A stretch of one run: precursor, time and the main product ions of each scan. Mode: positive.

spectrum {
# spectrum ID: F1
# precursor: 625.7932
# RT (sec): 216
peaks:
  393.970 (4)
  457.206 (16)
  457.706 (8)
  477.991 (5)
  535.761 (36)
  536.262 (25)
  536.768 (8)
  540.010 (9)
  541.008 (8)
  616.788 (11)
  622.029 (57)
  623.032 (100)
  624.033 (16)
  625.792 (5)
}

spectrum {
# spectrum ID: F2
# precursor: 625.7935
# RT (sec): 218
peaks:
  393.969 (5)
  457.208 (3)
  475.991 (4)
  477.990 (5)
  535.762 (4)
  540.005 (10)
  541.009 (9)
  558.022 (3)
  559.016 (4)
  622.029 (59)
  623.032 (100)
  624.035 (18)
}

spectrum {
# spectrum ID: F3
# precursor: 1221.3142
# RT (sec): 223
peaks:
  303.050 (100)
  304.054 (16)
  465.103 (15)
  466.107 (4)
}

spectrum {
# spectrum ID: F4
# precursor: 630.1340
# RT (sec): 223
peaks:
  129.056 (10)
  201.009 (11)
  219.019 (19)
  303.051 (100)
  304.052 (14)
  324.022 (14)
  331.101 (89)
  334.066 (23)
  377.018 (19)
  395.029 (28)
  419.032 (17)
  476.076 (10)
  485.040 (12)
  503.048 (14)
}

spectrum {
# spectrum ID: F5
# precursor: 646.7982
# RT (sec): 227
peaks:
  135.081 (27)
  149.097 (25)
  273.221 (20)
  457.207 (100)
  457.708 (60)
  458.210 (16)
  512.242 (25)
  512.743 (19)
  526.756 (32)
  527.256 (22)
  542.252 (18)
  542.756 (15)
  556.766 (33)
  557.268 (19)
}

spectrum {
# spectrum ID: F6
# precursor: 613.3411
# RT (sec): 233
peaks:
  161.132 (6)
  255.212 (24)
  256.214 (4)
  303.051 (17)
  435.275 (12)
  436.280 (6)
  545.346 (6)
  574.377 (5)
  592.385 (100)
  593.387 (41)
  594.390 (9)
  610.396 (37)
  611.398 (18)
  613.341 (66)
}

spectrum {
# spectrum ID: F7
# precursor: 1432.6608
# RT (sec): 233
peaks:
  617.155 (5)
  1030.526 (5)
  1372.655 (6)
  1373.637 (7)
  1430.636 (5)
  1432.656 (100)
}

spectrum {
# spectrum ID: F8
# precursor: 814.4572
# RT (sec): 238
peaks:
  543.331 (10)
  572.358 (27)
  573.361 (11)
  574.374 (18)
  590.369 (28)
  591.371 (10)
  592.383 (19)
  632.380 (15)
  752.422 (89)
  753.426 (41)
  754.436 (70)
  755.440 (31)
  812.443 (100)
  814.458 (93)
}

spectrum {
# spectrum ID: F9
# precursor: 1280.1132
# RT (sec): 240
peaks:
  1030.521 (4)
  1090.543 (4)
  1210.586 (22)
  1211.590 (13)
  1212.590 (5)
  1270.607 (100)
  1271.611 (66)
  1272.613 (26)
  1273.618 (8)
}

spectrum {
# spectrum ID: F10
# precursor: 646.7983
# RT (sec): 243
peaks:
  457.206 (41)
  457.708 (25)
  526.755 (52)
  527.258 (27)
  535.761 (100)
  536.264 (65)
  536.766 (20)
  556.767 (16)
  565.771 (22)
  566.274 (19)
  592.384 (22)
  616.789 (45)
  617.290 (40)
  646.798 (50)
}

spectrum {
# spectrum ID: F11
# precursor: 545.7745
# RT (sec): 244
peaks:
  161.133 (17)
  255.211 (10)
  414.339 (8)
  457.206 (100)
  457.708 (54)
  458.210 (14)
  458.711 (5)
  527.764 (46)
  528.266 (34)
  528.767 (15)
  535.762 (49)
  536.263 (27)
  536.768 (15)
  537.271 (9)
}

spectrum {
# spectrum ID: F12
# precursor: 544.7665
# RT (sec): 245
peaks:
  145.050 (6)
  161.133 (9)
  255.211 (7)
  430.331 (9)
  448.344 (6)
  457.207 (58)
  457.708 (30)
  458.209 (8)
  527.763 (12)
  528.267 (5)
  535.761 (100)
  536.263 (70)
  536.765 (21)
  544.767 (6)
}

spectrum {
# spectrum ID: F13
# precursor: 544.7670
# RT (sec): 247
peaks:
  130.088 (7)
  145.051 (12)
  161.133 (19)
  255.212 (12)
  457.204 (100)
  457.709 (31)
  458.214 (14)
  527.763 (46)
  528.261 (17)
  528.764 (12)
  535.761 (87)
  536.262 (34)
  536.770 (23)
  544.761 (8)
}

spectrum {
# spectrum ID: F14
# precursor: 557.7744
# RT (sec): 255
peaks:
  145.050 (9)
  149.097 (13)
  161.133 (11)
  255.212 (12)
  414.337 (19)
  457.206 (53)
  457.707 (30)
  474.357 (15)
  518.759 (9)
  519.254 (15)
  527.764 (100)
  528.265 (74)
  528.767 (24)
  557.774 (19)
}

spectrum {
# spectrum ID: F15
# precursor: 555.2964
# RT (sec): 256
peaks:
  145.051 (7)
  149.097 (9)
  161.133 (9)
  255.210 (8)
  414.338 (15)
  457.206 (51)
  457.707 (16)
  474.358 (13)
  513.251 (6)
  518.759 (10)
  519.254 (11)
  527.764 (100)
  528.266 (35)
  528.766 (9)
}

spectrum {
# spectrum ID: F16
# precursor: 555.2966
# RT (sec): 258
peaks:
  145.052 (12)
  149.098 (8)
  255.211 (8)
  414.339 (19)
  457.205 (61)
  457.707 (18)
  474.356 (16)
  518.758 (11)
  519.253 (21)
  527.764 (100)
  528.266 (41)
  528.763 (8)
  548.769 (8)
  553.299 (9)
}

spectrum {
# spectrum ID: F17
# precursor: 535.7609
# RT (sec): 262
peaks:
  140.109 (7)
  145.050 (4)
  161.133 (13)
  255.211 (7)
  414.337 (6)
  432.346 (7)
  457.206 (100)
  457.708 (42)
  458.206 (16)
  526.758 (14)
  527.259 (7)
  527.765 (62)
  528.265 (27)
  528.766 (10)
}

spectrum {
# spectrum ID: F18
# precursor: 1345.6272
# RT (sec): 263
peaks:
  163.061 (4)
  295.102 (5)
  415.321 (100)
  416.325 (31)
  417.334 (11)
  577.373 (13)
  578.376 (4)
}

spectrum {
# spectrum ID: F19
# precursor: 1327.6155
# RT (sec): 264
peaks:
  145.050 (7)
  163.061 (11)
  295.102 (12)
  325.114 (6)
  397.312 (7)
  399.327 (7)
  415.321 (100)
  416.323 (29)
  417.335 (51)
  418.340 (14)
  577.374 (15)
  579.388 (16)
  580.393 (6)
  709.413 (7)
}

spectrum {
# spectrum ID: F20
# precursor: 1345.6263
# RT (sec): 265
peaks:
  163.061 (5)
  295.103 (7)
  325.112 (5)
  401.345 (4)
  415.321 (100)
  416.326 (26)
  417.334 (9)
  577.371 (14)
  579.390 (5)
}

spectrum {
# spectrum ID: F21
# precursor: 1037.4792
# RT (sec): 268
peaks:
  139.113 (18)
  393.276 (14)
  397.310 (13)
  398.317 (9)
  411.292 (53)
  412.290 (10)
  415.322 (17)
  416.322 (6)
  417.332 (6)
  429.301 (36)
  430.301 (12)
  1033.539 (100)
  1034.544 (65)
  1035.548 (21)
}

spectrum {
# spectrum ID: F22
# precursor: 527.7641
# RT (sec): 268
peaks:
  140.109 (3)
  149.097 (2)
  161.135 (2)
  163.059 (2)
  253.199 (3)
  273.222 (2)
  414.342 (5)
  415.338 (2)
  430.336 (2)
  457.210 (2)
  461.742 (3)
  462.244 (4)
  479.138 (2)
  527.764 (100)
}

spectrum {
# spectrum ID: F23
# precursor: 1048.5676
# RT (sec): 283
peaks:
  1048.566 (100)
}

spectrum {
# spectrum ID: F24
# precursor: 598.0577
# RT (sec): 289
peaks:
  147.045 (33)
  153.018 (10)
  163.041 (19)
  273.081 (13)
  345.006 (13)
  361.003 (11)
  363.015 (29)
  378.992 (9)
  384.962 (15)
  453.031 (10)
  473.032 (22)
  476.992 (10)
  479.009 (11)
  598.055 (100)
}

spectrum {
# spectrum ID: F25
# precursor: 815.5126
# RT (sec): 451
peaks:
  815.512 (100)
}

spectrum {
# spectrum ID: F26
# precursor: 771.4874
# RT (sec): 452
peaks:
  771.486 (100)
}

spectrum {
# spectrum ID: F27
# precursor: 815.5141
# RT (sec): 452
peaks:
  815.514 (100)
}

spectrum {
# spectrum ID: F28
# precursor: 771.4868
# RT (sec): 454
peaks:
  771.487 (100)
}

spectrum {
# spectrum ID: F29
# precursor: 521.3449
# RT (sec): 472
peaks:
  433.151 (3)
  519.266 (100)
  521.344 (17)
}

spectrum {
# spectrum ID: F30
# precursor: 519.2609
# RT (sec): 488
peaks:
  251.044 (5)
  307.110 (6)
  363.167 (7)
  519.264 (100)
}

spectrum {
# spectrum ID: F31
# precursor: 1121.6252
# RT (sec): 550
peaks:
  1121.530 (5)
  1121.626 (100)
}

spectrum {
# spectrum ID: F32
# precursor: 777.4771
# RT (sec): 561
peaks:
  184.075 (11)
  203.056 (4)
  347.096 (9)
  349.105 (4)
  597.480 (4)
  777.476 (100)
}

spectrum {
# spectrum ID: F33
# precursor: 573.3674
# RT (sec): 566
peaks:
  148.999 (100)
  447.361 (16)
  448.365 (5)
  465.370 (10)
  466.373 (6)
  573.368 (87)
}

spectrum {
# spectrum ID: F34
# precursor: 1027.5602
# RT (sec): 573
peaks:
  681.344 (6)
  721.343 (3)
  959.571 (100)
  960.574 (54)
  961.575 (19)
}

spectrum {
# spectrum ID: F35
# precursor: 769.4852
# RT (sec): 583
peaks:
  195.001 (7)
  325.216 (5)
  467.249 (4)
  491.260 (16)
  492.262 (3)
  519.294 (4)
  769.481 (100)
}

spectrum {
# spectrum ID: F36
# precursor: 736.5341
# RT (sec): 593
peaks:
  482.311 (1)
  736.534 (100)
}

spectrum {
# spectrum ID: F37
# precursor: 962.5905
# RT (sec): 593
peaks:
  347.095 (1)
  681.346 (7)
  682.355 (3)
  683.361 (8)
  684.362 (2)
  736.538 (2)
  737.535 (2)
  799.528 (2)
  962.590 (100)
}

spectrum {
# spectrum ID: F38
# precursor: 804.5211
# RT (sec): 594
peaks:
  736.534 (100)
  737.538 (57)
  738.541 (15)
  745.478 (13)
  746.486 (5)
  747.494 (3)
  758.512 (3)
  801.566 (3)
}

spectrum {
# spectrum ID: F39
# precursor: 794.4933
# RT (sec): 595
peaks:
  669.551 (6)
  736.532 (100)
  737.540 (51)
  738.535 (18)
}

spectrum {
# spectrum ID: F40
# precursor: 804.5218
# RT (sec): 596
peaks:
  736.534 (100)
  737.536 (51)
  738.541 (13)
  745.475 (7)
  758.518 (4)
}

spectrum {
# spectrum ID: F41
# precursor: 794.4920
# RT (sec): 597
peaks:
  736.535 (100)
  737.536 (43)
  738.540 (12)
}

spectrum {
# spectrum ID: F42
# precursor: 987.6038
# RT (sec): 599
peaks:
  681.349 (9)
  987.599 (100)
}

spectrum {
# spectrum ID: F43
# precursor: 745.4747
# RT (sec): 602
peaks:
  148.998 (45)
  170.980 (9)
  195.002 (9)
  325.212 (6)
  467.254 (20)
  489.229 (6)
  599.501 (8)
  621.484 (32)
  622.489 (13)
  741.988 (9)
  742.487 (13)
  742.535 (7)
  743.462 (24)
  745.476 (100)
}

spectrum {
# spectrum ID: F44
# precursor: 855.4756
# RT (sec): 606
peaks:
  519.297 (11)
  797.520 (100)
  798.522 (55)
  799.521 (16)
}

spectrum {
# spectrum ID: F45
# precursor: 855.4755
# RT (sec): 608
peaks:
  184.075 (5)
  283.020 (6)
  519.290 (10)
  720.540 (9)
  797.518 (100)
  798.517 (45)
  799.517 (16)
}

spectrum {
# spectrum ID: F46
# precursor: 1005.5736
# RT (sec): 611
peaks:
  937.585 (100)
  938.589 (66)
  939.590 (13)
  940.598 (4)
}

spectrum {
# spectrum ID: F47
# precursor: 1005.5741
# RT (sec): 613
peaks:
  745.483 (4)
  937.585 (100)
  938.584 (74)
  939.593 (20)
}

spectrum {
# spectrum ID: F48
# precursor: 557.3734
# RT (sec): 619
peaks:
  90.980 (5)
  148.999 (96)
  158.963 (5)
  167.008 (9)
  184.889 (11)
  216.923 (4)
  226.951 (6)
  449.379 (13)
  450.382 (5)
  557.374 (100)
}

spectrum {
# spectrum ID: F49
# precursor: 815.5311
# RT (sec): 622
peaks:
  218.922 (2)
  377.266 (11)
  378.272 (2)
  461.246 (3)
  691.525 (5)
  745.476 (15)
  746.468 (8)
  747.483 (2)
  815.530 (100)
}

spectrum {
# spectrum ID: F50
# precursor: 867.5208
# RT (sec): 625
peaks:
  519.293 (5)
  521.310 (3)
  799.534 (100)
  800.536 (56)
  801.540 (15)
  821.514 (4)
}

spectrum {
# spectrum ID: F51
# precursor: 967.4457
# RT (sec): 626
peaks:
  521.308 (4)
  799.534 (100)
  800.536 (59)
  801.542 (15)
  802.550 (4)
}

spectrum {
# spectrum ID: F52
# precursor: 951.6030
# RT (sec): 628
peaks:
  226.950 (7)
  673.381 (7)
  681.343 (6)
  682.357 (7)
  745.475 (12)
  746.489 (8)
  951.599 (100)
}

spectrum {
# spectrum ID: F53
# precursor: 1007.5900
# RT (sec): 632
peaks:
  683.354 (4)
  699.363 (3)
  939.601 (100)
  940.605 (57)
  941.610 (18)
  942.606 (5)
}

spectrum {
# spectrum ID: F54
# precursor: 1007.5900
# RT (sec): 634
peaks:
  939.603 (100)
  940.607 (57)
  941.610 (17)
  942.617 (3)
  961.585 (3)
}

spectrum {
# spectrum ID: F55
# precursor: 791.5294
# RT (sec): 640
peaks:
  187.035 (2)
  216.923 (5)
  226.952 (6)
  377.264 (11)
  378.273 (3)
  791.530 (100)
}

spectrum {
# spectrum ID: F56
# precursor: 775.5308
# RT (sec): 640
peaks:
  148.999 (14)
  184.073 (11)
  226.950 (7)
  495.293 (9)
  521.305 (6)
  522.319 (5)
  649.523 (6)
  650.521 (4)
  651.460 (4)
  773.511 (5)
  775.532 (100)
}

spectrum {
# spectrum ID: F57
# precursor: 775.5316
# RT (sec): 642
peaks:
  148.998 (8)
  184.074 (16)
  200.952 (8)
  597.487 (6)
  649.512 (7)
  773.537 (5)
  775.534 (100)
}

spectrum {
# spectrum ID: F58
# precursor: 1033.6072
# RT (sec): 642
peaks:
  216.919 (5)
  965.617 (100)
  966.624 (52)
  967.625 (17)
  968.628 (5)
}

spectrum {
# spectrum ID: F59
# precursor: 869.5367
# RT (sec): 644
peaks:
  521.309 (9)
  561.304 (4)
  801.550 (100)
  802.552 (65)
  803.558 (15)
  804.559 (4)
  823.538 (4)
}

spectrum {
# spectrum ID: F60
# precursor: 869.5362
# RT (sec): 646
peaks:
  521.307 (8)
  801.549 (100)
  802.554 (53)
  803.556 (12)
  804.561 (3)
}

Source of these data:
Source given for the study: food metagenome
Instrument: maXis
Run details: extract: ethanol; material: tomato; time: Day 2; method: C18 reversed-phase UHPLC, maXis Impact, positive mode
Title: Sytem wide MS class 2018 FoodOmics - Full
